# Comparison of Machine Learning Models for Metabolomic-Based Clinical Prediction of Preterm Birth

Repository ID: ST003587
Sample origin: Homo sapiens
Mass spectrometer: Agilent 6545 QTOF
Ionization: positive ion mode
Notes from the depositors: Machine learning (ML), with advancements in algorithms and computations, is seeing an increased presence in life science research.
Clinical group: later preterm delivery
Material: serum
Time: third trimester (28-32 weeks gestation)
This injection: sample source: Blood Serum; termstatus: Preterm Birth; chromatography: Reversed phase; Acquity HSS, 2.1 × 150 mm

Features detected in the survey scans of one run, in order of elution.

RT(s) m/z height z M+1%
238 255.170 1.3e3 - -
238 206.012 9.9e2 - -
238 265.154 8.4e2 - -
238 121.534 7.1e2 - -
238 214.045 6.6e2 - -
238 342.106 6.5e2 - -
238 404.214 3.8e3 - -
238 202.048 2.4e3 - -
238 105.033 1.3e3 - -
238 207.068 7.4e2 - -
238 263.073 3.8e3 1 11
238 124.076 1.2e3 - -
239 499.251 1.2e3 1 28
239 257.099 1.1e3 - -
239 300.179 5.5e2 - -
239 589.318 3.3e3 - -
239 543.277 1.8e3 1 24
239 478.250 1.6e3 1 27
239 211.057 9.0e2 - -
239 203.029 9.0e2 - -
239 142.976 7.5e2 - -
239 397.109 6.3e2 - -
239 193.065 6.0e2 - -
239 654.345 2.4e3 1 32
239 183.101 2.0e3 - -
239 183.062 1.2e3 - -
240 764.429 2.5e3 - -
240 147.030 9.2e2 - -
240 269.141 7.8e2 - -
240 284.159 7.2e2 - -
240 559.308 3.2e3 1 30
240 189.013 2.1e3 - -
240 158.048 1.3e3 - -
240 427.230 7.6e2 - -
240 386.203 1.8e3 - -
240 137.534 1.2e3 - -
240 557.293 9.0e2 - -
240 444.244 6.5e2 - -
240 631.328 5.7e2 - -
241 199.058 2.1e3 - -
241 151.073 2.1e3 - -
241 839.450 1.0e3 1 43
241 603.334 7.4e2 - -
241 265.104 6.9e2 - -
241 226.106 6.4e2 - -
241 305.147 1.4e3 - -
241 255.120 1.3e3 - -
241 192.100 7.9e2 - -
241 548.292 6.9e2 - -
241 402.198 5.7e2 - -
241 179.067 3.1e3 - -
241 728.381 1.7e3 1 31
241 612.334 1.2e3 1 43
241 363.161 1.0e3 - -
241 595.327 8.9e2 - -
241 307.161 8.8e2 - -
241 301.150 6.7e2 - -
241 261.067 6.6e2 - -
241 277.117 5.5e2 - -
242 290.159 1.6e3 - -
242 180.099 1.6e3 - -
242 208.094 1.1e3 - -
242 253.104 2.7e3 1 12
242 154.122 1.4e3 - -
242 667.377 1.4e3 - -
242 251.088 1.0e3 - -
243 196.058 3.2e3 - -
243 594.324 2.7e3 - -
243 275.140 1.6e3 - -
243 128.070 7.2e2 - -
243 536.270 3.9e3 1 23
243 156.081 2.2e3 - -
243 524.282 1.9e3 - -
243 189.050 8.4e2 - -
244 213.073 2.6e3 - -
244 463.289 8.7e2 - -
244 174.112 6.4e2 - -
244 442.229 5.8e2 - -
244 100.075 6.0e2 - -
245 308.688 7.0e2 - -
245 616.368 1.4e3 1 36
245 293.185 1.2e3 - -
245 165.048 1.1e3 - -
245 97.065 8.7e2 - -
245 525.284 7.0e2 - -
245 433.203 6.6e2 - -
245 275.079 5.7e2 - -
246 211.057 1.9e3 - -
246 414.198 9.2e2 - -
246 95.086 7.9e2 - -
246 128.107 7.5e2 - -
246 259.114 2.0e3 - -
246 169.085 1.1e3 - -
246 219.098 7.6e2 - -
246 753.449 5.7e2 - -
246 640.359 2.4e3 1 24
246 254.174 7.4e2 - -
247 185.078 3.0e3 - -
247 167.031 5.6e2 - -
247 227.125 1.1e3 - -
